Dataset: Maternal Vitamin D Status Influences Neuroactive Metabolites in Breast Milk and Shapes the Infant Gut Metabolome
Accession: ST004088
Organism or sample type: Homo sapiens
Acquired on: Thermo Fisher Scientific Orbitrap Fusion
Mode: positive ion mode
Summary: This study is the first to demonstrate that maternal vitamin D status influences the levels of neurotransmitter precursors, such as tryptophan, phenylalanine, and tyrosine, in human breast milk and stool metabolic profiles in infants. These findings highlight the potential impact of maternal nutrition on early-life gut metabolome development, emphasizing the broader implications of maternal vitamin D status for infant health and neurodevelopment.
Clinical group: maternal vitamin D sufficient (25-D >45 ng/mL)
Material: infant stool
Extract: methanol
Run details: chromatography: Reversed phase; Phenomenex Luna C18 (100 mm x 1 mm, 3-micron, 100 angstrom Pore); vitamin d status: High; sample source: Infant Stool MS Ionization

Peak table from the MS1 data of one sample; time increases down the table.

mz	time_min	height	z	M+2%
372.1185	1.82	1.1e5	-	-
148.0638	1.82	6.7e4	-	-
126.0220	1.82	4.5e4	-	-
389.0939	1.82	4.5e4	-	-
380.1070	1.82	3.9e4	-	-
385.0918	1.82	3.6e4	-	-
297.0642	1.82	2.7e4	2	-
448.1654	1.82	2.5e4	-	-
174.9688	1.82	1.8e4	-	-
519.3714	1.82	1.7e4	-	-
361.1338	1.82	1.5e4	-	-
258.1100	1.83	3.7e4	-	-
192.1594	1.83	2.6e4	-	-
381.0790	1.83	2.4e4	-	-
133.0738	1.83	2.2e4	-	-
295.0109	1.83	1.9e4	-	-
226.1285	1.83	1.8e4	-	-
219.1339	1.83	1.8e4	-	-
647.2531	1.83	1.6e4	-	-
537.6810	1.83	1.6e4	-	-
298.5635	1.84	6.9e4	1	-
289.0565	1.84	3.3e4	-	-
183.0863	1.84	3.1e4	-	-
418.1551	1.84	2.1e4	-	-
316.1236	1.84	1.5e4	-	-
203.1390	1.85	6.2e4	-	-
432.1706	1.85	4.5e4	-	-
462.1810	1.85	3.9e4	-	-
214.0921	1.86	9.9e4	-	-
490.1758	1.86	8.2e4	1	-
326.1161	1.86	4.7e4	-	-
536.6534	1.86	2.3e4	2	-
553.6559	1.86	2.0e4	-	-
602.2278	1.87	3.8e4	2	-
379.0881	1.87	1.9e4	-	-
476.1603	1.88	9.1e4	1	-
283.0566	1.88	1.9e4	-	-
512.1965	1.88	1.7e4	-	-
371.3284	1.89	8.9e4	-	-
196.0816	1.89	5.2e4	-	-
